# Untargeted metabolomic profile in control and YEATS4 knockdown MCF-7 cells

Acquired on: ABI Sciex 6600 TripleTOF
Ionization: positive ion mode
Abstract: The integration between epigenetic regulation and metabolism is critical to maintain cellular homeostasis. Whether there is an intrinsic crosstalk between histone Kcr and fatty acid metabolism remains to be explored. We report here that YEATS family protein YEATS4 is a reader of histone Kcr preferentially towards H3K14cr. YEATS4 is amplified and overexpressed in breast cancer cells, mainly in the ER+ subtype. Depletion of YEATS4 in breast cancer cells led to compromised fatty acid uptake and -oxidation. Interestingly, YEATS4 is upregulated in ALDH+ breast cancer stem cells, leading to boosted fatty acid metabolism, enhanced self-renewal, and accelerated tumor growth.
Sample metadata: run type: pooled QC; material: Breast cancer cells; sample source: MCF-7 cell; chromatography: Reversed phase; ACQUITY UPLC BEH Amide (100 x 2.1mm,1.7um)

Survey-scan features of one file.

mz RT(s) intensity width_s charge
927.133 478 1.2e4 3 2
927.758 478 5.4e3 3 -
1059.582 478 4.5e3 3 -
1059.437 478 4.2e3 3 -
1060.010 478 4.1e3 4 -
180.091 478 4.0e3 3 -
927.888 478 3.5e3 3 -
920.389 478 2.5e3 3 -
992.414 478 2.4e3 3 -
698.415 478 3.7e3 10 1
797.834 478 3.4e3 2 -
612.152 478 3.2e3 7 -
158.956 478 3.2e3 11 -
924.683 478 2.9e3 2 -
993.416 478 2.7e3 3 -
530.004 478 2.7e3 9 -
1054.233 478 2.5e3 5 -
882.261 478 2.4e3 2 -
1053.365 478 2.0e3 3 -
771.062 479 8.4e3 3 -
925.279 479 6.6e3 3 -
771.231 479 5.5e3 2 -
931.841 479 4.8e3 3 -
925.074 479 4.4e3 3 -
179.054 479 4.1e3 9 -
925.483 479 3.0e3 5 -
771.402 479 2.2e3 3 -
1053.626 479 2.2e3 4 -
284.040 479 1.9e3 5 -
1110.337 480 1.3e4 4 -
864.155 480 1.2e4 5 -
1110.191 480 1.1e4 3 1
972.172 480 9.4e3 3 -
777.737 480 7.0e3 3 -
1113.465 480 4.8e3 3 -
873.552 480 4.1e3 3 1
974.793 480 3.4e3 4 -
183.155 480 2.8e3 4 -
176.967 480 1.9e3 31 -
84.047 480 1.7e3 22 -
310.103 480 1.7e3 8 -
888.160 480 1.6e3 4 -
971.286 480 1.0e4 4 1
526.312 480 8.3e3 3 -
974.420 480 8.1e3 2 -
1110.053 480 6.7e3 4 -
701.751 480 6.2e3 3 -
526.066 480 5.6e3 3 -
974.554 480 5.5e3 3 -
974.169 480 5.2e3 3 2
1110.912 480 4.1e3 3 -
999.207 480 4.0e3 4 -
702.086 480 3.0e3 2 -
672.696 480 2.8e3 3 -
1113.326 480 2.6e3 4 -
1113.613 480 2.5e3 4 -
332.576 480 2.2e3 9 -
177.964 480 1.8e3 15 -
516.337 480 1.6e3 9 -
1036.891 481 1.3e4 2 -
1037.221 481 9.5e3 3 -
1018.551 481 6.0e3 3 -
1018.293 481 5.3e3 3 -
1018.032 481 5.2e3 3 1
286.098 481 4.6e3 17 -
778.416 481 2.8e3 3 -
1018.792 481 2.4e3 3 -
470.163 481 2.3e3 17 -
901.147 481 2.2e3 3 3
681.875 482 1.1e4 3 -
681.378 482 7.1e3 2 -
444.048 482 5.0e3 15 -
908.160 482 4.4e3 3 3
502.022 482 2.8e3 14 -
180.094 482 2.8e3 4 -
953.752 482 1.2e4 2 -
953.998 482 8.3e3 2 -
136.935 482 4.9e3 26 -
821.204 482 4.4e3 3 -
825.118 482 4.3e3 3 -
953.499 482 4.1e3 3 -
484.132 482 3.2e3 4 -
867.798 482 2.4e3 3 -
555.178 482 1.9e3 5 -
258.120 483 9.7e3 32 -
991.271 483 6.2e3 3 2
820.947 483 5.3e3 3 -
484.994 483 4.4e3 14 -
991.527 483 4.1e3 8 -
824.447 483 3.3e3 4 -
892.331 483 3.1e3 4 1
870.343 483 2.2e3 6 1
835.642 483 2.0e3 4 -
790.765 483 1.6e3 2 -
1037.549 484 5.9e3 5 -
1002.363 484 3.9e3 6 -
225.214 484 3.7e3 14 -
258.671 484 3.5e3 6 -
863.363 484 2.9e3 2 -
1002.574 484 2.6e3 4 -
795.472 484 2.4e3 12 -
310.211 484 2.0e3 11 -
325.056 484 1.9e3 18 -
1002.764 484 1.7e3 5 -
304.112 484 1.7e3 5 -
254.948 484 1.6e3 11 -
508.023 484 1.4e4 18 1
474.071 484 3.4e3 11 -
835.472 484 3.0e3 3 -
244.154 484 2.8e3 5 -
846.347 484 2.8e3 6 -
900.490 484 2.3e3 3 -
796.262 484 2.2e3 4 -
1002.166 484 2.0e3 6 -
300.693 484 1.8e3 5 -
469.089 484 1.7e3 31 -
340.041 485 8.7e3 21 -
240.179 485 5.8e3 4 -
369.264 485 3.1e3 6 1
241.911 485 2.2e3 5 -
450.036 485 2.0e3 10 -
536.185 485 1.8e3 16 -
234.639 485 1.7e3 4 -
196.960 485 1.6e3 10 -
351.253 485 5.0e3 4 -
306.228 485 4.3e3 4 -
233.647 485 2.6e3 6 -
334.226 485 2.0e3 5 -
391.298 485 1.6e3 18 -
930.740 486 5.6e3 3 -
712.395 486 3.0e3 3 -
878.692 486 2.4e3 5 -
251.133 486 2.1e3 12 -
717.644 487 1.5e4 3 2
956.525 487 6.5e3 3 3
574.917 487 6.4e3 3 -
1057.096 487 6.1e3 3 -
991.404 487 5.1e3 3 -
130.101 487 3.8e3 5 -
989.531 487 3.1e3 2 -
575.121 487 2.8e3 3 -
835.138 487 2.5e3 2 -
71.953 487 2.1e3 10 -
574.717 487 1.1e4 3 -
934.096 487 3.2e3 3 -
990.281 487 2.9e3 3 -
330.085 487 2.2e3 40 -
703.044 487 2.1e3 3 3
1053.429 487 1.8e3 5 -
990.041 488 6.3e3 4 -
1054.234 488 4.0e3 2 -
628.352 489 4.0e3 3 2
1057.825 489 3.3e3 3 -
286.098 489 3.2e3 19 -
628.103 489 2.9e3 3 2
590.678 489 2.5e3 2 -
837.473 489 2.0e3 4 -
332.574 489 1.8e3 14 -
264.059 489 6.7e3 18 1
1057.698 489 3.8e3 3 -
83.012 489 3.3e3 17 -
234.916 489 2.3e3 29 -
310.214 489 2.0e3 15 -
328.709 489 1.7e3 3 -
722.150 489 1.6e3 3 -
587.620 490 2.6e3 5 -
706.115 491 1.0e4 3 -
618.101 491 9.9e3 4 -
685.225 491 8.9e3 4 -
706.256 491 8.8e3 4 -
685.052 491 7.4e3 3 3
617.970 491 6.3e3 6 -
823.963 491 6.1e3 3 -
617.851 491 5.8e3 3 2
618.227 491 4.9e3 3 -
706.542 491 4.6e3 4 -
822.064 491 4.5e3 4 -
684.884 491 4.3e3 3 -
821.861 491 4.2e3 4 -
587.474 491 3.8e3 4 -
1027.330 491 3.4e3 3 -
822.462 491 2.6e3 4 -
744.432 491 2.2e3 2 -
1027.830 491 1.9e3 3 -
821.658 491 1.9e3 5 -
192.039 491 1.7e3 43 -
621.851 491 9.6e3 5 -
706.400 491 8.4e3 4 -
823.626 491 8.2e3 4 -
705.969 491 7.8e3 4 -
617.977 491 7.6e3 5 -
823.464 491 6.1e3 4 3
988.153 491 5.7e3 4 -
988.356 491 5.0e3 3 -
987.953 491 4.4e3 3 -
685.555 491 4.1e3 5 -
998.343 491 4.0e3 4 -
844.617 491 3.1e3 4 -
706.683 491 2.9e3 3 -
823.298 491 2.9e3 3 -
715.384 491 2.6e3 3 -
844.455 491 2.5e3 6 -
617.724 491 2.3e3 3 -
857.460 491 2.3e3 6 -
713.393 491 2.1e3 4 -
1027.080 491 2.0e3 5 2
306.085 491 1.8e3 7 -
1002.537 491 1.7e3 3 -
994.149 492 1.4e4 5 -
993.148 492 9.2e3 4 -
831.622 492 8.8e3 5 3
883.116 492 7.4e3 4 1
997.944 492 6.2e3 4 -
998.147 492 6.0e3 5 -
887.718 492 5.9e3 4 -
883.725 492 5.7e3 3 -
831.452 492 4.7e3 4 3
887.922 492 3.7e3 5 -
882.916 492 3.7e3 3 -
1104.402 492 3.4e3 5 -
834.452 492 2.9e3 6 1
621.970 492 2.7e3 4 -
715.675 492 2.5e3 4 -
998.543 492 2.5e3 5 -
834.287 492 2.3e3 5 3
717.890 492 2.1e3 2 -
857.623 492 2.1e3 4 -
735.250 492 2.1e3 4 -
739.767 492 1.9e3 3 3
715.532 492 1.9e3 5 -
1013.346 492 1.9e3 5 -
624.217 492 1.9e3 4 -
1001.144 492 1.7e3 4 1
1054.389 493 9.0e3 3 1
883.317 493 9.0e3 5 -
883.521 493 8.2e3 3 -
736.101 493 7.6e3 4 3
1103.898 493 6.9e3 5 -
736.269 493 6.6e3 5 -
1103.652 493 5.8e3 4 2
997.744 493 4.9e3 5 1
883.920 493 4.0e3 3 -
736.600 493 3.8e3 5 -
631.228 493 3.5e3 3 -
888.121 493 3.4e3 5 -
1049.435 493 2.9e3 2 1
1109.397 493 2.9e3 4 -
715.244 493 2.5e3 3 -
1109.146 493 2.5e3 3 2
1001.333 493 2.2e3 4 -
739.931 493 2.0e3 3 -
1000.945 493 2.0e3 4 -
1001.747 493 1.9e3 5 -
997.542 493 1.7e3 7 -
1008.404 493 1.7e3 3 -
841.289 493 1.6e3 5 -
712.541 493 1.6e3 5 -
887.515 493 4.1e3 4 -
1032.403 493 3.8e3 5 -
994.545 493 3.4e3 3 -
663.546 493 3.0e3 3 -
712.107 493 2.3e3 4 -
663.714 493 2.0e3 4 -
1103.400 493 1.6e3 4 -
189.141 494 4.8e3 9 -
830.789 494 2.5e3 6 -
712.397 494 2.1e3 6 -
286.677 494 2.1e3 3 -
712.249 495 2.2e3 4 1
375.238 495 1.6e3 9 -
358.199 495 1.0e4 9 1
140.006 495 3.4e3 92 -
279.698 495 2.2e3 11 -
129.106 496 2.1e3 14 -
570.830 498 3.0e3 3 -
1170.465 499 7.3e3 3 1
1175.419 499 4.5e3 3 -
570.581 499 2.0e3 3 2
225.215 499 3.2e3 92 -
1095.341 499 1.6e3 3 -
183.520 500 1.9e3 9 -
364.219 501 6.0e3 4 2
894.880 501 1.6e3 3 -
886.371 501 2.4e3 3 -
426.064 502 2.1e3 52 -
401.161 502 1.8e3 6 -
152.075 502 1.6e3 87 -
347.896 503 2.6e3 7 3
425.061 503 2.3e3 25 -
250.102 504 3.9e3 51 -
70.067 504 3.8e3 79 -
400.163 504 5.2e3 63 -
158.097 504 4.8e3 78 -
521.339 504 4.3e3 9 2
128.074 504 3.3e3 65 -
487.233 504 2.6e3 5 -
401.156 504 1.7e3 17 1
116.074 505 6.6e3 73 1
298.108 505 1.9e3 22 -
145.012 505 1.8e3 12 -
230.643 505 1.6e3 5 -
216.641 505 1.6e3 4 -
671.029 506 3.0e3 3 3
385.731 506 1.8e3 4 2
373.259 508 3.0e3 7 1
403.217 508 2.5e3 8 -
260.207 509 1.3e4 6 1
273.663 509 3.0e3 4 2
72.083 510 5.0e3 8 1
714.758 512 7.5e3 7 -
779.644 512 6.0e3 5 -
714.923 512 3.8e3 7 -
659.853 512 3.6e3 4 -
779.826 512 3.6e3 5 -
781.549 512 3.0e3 7 -
952.896 512 2.8e3 6 -
859.808 512 2.6e3 5 -
859.606 512 2.3e3 7 -
954.893 512 2.1e3 4 3
660.007 512 2.1e3 4 -
857.805 512 2.1e3 5 -
715.094 512 1.9e3 7 -
780.008 512 1.7e3 4 -
1072.007 512 1.6e3 5 -
714.673 512 7.7e3 7 -
714.840 512 6.2e3 9 -
952.563 512 4.2e3 5 -
952.451 512 3.7e3 4 3
1071.510 512 3.5e3 4 -
1071.632 512 3.3e3 4 -
715.008 512 3.2e3 4 -
1071.382 512 2.8e3 4 2
859.704 512 2.8e3 4 -
716.589 512 2.7e3 5 -
857.705 512 2.5e3 7 -
955.004 512 2.5e3 4 -
781.736 512 2.4e3 6 -
1071.260 512 2.1e3 4 2
179.134 513 5.9e3 7 2
857.610 513 3.4e3 6 -
952.340 513 2.3e3 6 3
1074.255 513 1.9e3 4 -
716.754 513 1.8e3 7 -
230.194 515 1.8e3 8 -
485.328 516 9.7e3 5 1
343.247 516 3.8e3 9 1
268.114 516 2.9e3 3 -
234.653 516 2.3e3 5 2
124.090 517 1.0e4 93 -
298.199 519 1.3e4 14 1
240.179 519 1.7e3 9 -
185.636 521 2.1e3 7 -
171.101 521 1.8e3 79 -
176.128 523 9.6e3 81 -
157.085 523 8.3e3 78 -
111.077 523 5.5e3 75 -
409.227 526 3.4e3 6 1
95.063 531 2.6e3 74 -
466.321 532 2.1e3 12 -
145.012 532 1.9e3 63 -
234.165 532 2.4e3 12 2
233.664 533 8.2e3 11 -
93.047 539 3.7e3 73 -
83.062 542 5.3e3 78 -
252.173 549 6.7e3 9 2
503.338 549 2.2e3 9 1
178.064 564 2.3e3 33 -
252.179 565 1.9e3 17 1
118.089 568 9.0e3 105 -
98.978 568 9.4e3 85 -
122.084 569 1.6e3 54 -
310.213 570 2.7e3 83 1
301.152 571 1.6e3 50 -
208.177 572 6.2e3 6 1
237.205 572 4.0e3 6 -
169.139 573 4.5e3 23 -
708.541 573 3.1e3 5 1
663.482 573 2.9e3 5 1
680.506 573 1.9e3 5 1
560.493 573 1.7e3 4 1
515.434 573 1.6e3 6 1
537.416 573 1.8e3 5 1
532.460 573 1.7e3 5 1
353.949 575 2.6e3 50 -
130.054 588 3.4e3 34 -
339.359 598 3.4e3 19 -
228.204 600 1.7e3 21 1
338.355 602 1.3e4 19 -
511.494 604 3.3e3 3 -
239.098 616 1.9e3 40 -
258.119 620 2.0e3 42 -
124.090 677 1.7e3 2 -
124.090 682 1.8e3 9 -
124.090 693 1.7e3 7 -
124.062 698 1.6e3 4 -
124.090 700 2.1e3 7 -
182.197 702 2.4e3 1 -
124.090 707 1.9e3 2 -
